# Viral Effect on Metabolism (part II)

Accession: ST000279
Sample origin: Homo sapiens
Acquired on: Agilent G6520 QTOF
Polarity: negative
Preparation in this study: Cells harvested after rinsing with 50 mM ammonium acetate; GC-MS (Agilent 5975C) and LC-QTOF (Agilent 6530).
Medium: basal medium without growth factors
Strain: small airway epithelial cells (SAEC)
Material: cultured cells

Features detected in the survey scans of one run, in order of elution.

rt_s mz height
1042 460.306 2.1e3
1042 565.318 2.0e3
1042 430.250 1.4e3
1042 361.190 1.3e3
1043 625.400 1.8e3
1043 515.286 1.4e3
1043 564.346 1.3e3
1044 517.285 1.1e3
1045 345.004 1.2e3
1046 392.241 1.4e3
1046 299.221 1.2e3
1046 263.101 1.1e3
1047 291.215 2.3e3
1047 446.273 1.7e3
1047 514.300 1.7e3
1047 515.295 1.5e3
1047 457.286 1.2e3
1047 470.252 1.2e3
1048 462.283 1.7e3
1049 418.254 2.3e3
1049 297.201 1.7e3
1049 420.254 1.3e3
1050 490.306 1.5e3
1050 635.357 1.4e3
1050 176.931 1.2e3
1052 186.978 2.1e3
1052 230.991 1.2e3
1052 650.426 1.2e3
1053 415.279 1.9e3
1054 445.287 2.0e3
1054 406.248 1.8e3
1054 263.039 1.5e3
1054 485.265 1.3e3
1055 273.241 1.8e3
1055 365.110 1.3e3
1055 263.106 1.2e3
1055 603.348 1.2e3
1056 287.225 1.8e3
1056 488.291 1.5e3
1056 254.022 1.4e3
1056 699.427 1.2e3
1056 235.112 1.1e3
1058 474.284 1.7e3
1058 234.923 1.3e3
1059 312.987 1.8e3
1059 431.275 1.7e3
1059 286.102 1.3e3
1060 419.268 1.9e3
1060 451.310 1.5e3
1061 271.082 1.9e3
1061 488.287 1.5e3
1061 255.023 1.4e3
1061 492.323 1.3e3
1061 230.995 1.2e3
1061 515.288 1.2e3
1061 485.272 1.2e3
1062 180.997 1.5e3
1062 464.299 1.4e3
1063 478.314 1.2e3
1063 617.372 1.1e3
1065 419.272 2.0e3
1066 276.025 1.7e3
1067 477.330 2.3e3
1067 312.983 2.3e3
1067 297.005 2.2e3
1067 462.287 1.5e3
1067 392.244 1.3e3
1067 299.219 1.2e3
1068 220.066 2.1e3
1069 317.232 1.3e3
1069 389.263 1.3e3
1069 234.925 1.2e3
1073 621.356 1.2e3
1073 773.466 1.2e3
1074 533.257 1.2e3
1074 130.994 1.2e3
1075 134.038 1.2e3
1076 343.019 2.2e3
1076 263.037 1.6e3
1076 196.036 1.5e3
1077 111.009 1.8e3
1077 173.078 1.5e3
1078 129.020 1.9e3
1078 179.030 1.2e3
1079 262.075 1.8e3
1080 230.991 1.3e3
1081 117.018 2.4e3
1081 130.994 1.5e3
1082 287.224 2.0e3
1082 420.261 1.3e3
1082 345.014 1.2e3
1082 114.926 1.2e3
1082 321.198 1.1e3
1083 423.321 1.4e3
1083 214.997 1.4e3
1084 464.290 1.3e3
1084 286.101 1.2e3
1085 490.306 1.9e3
1085 178.983 1.3e3
1086 253.217 1.4e3
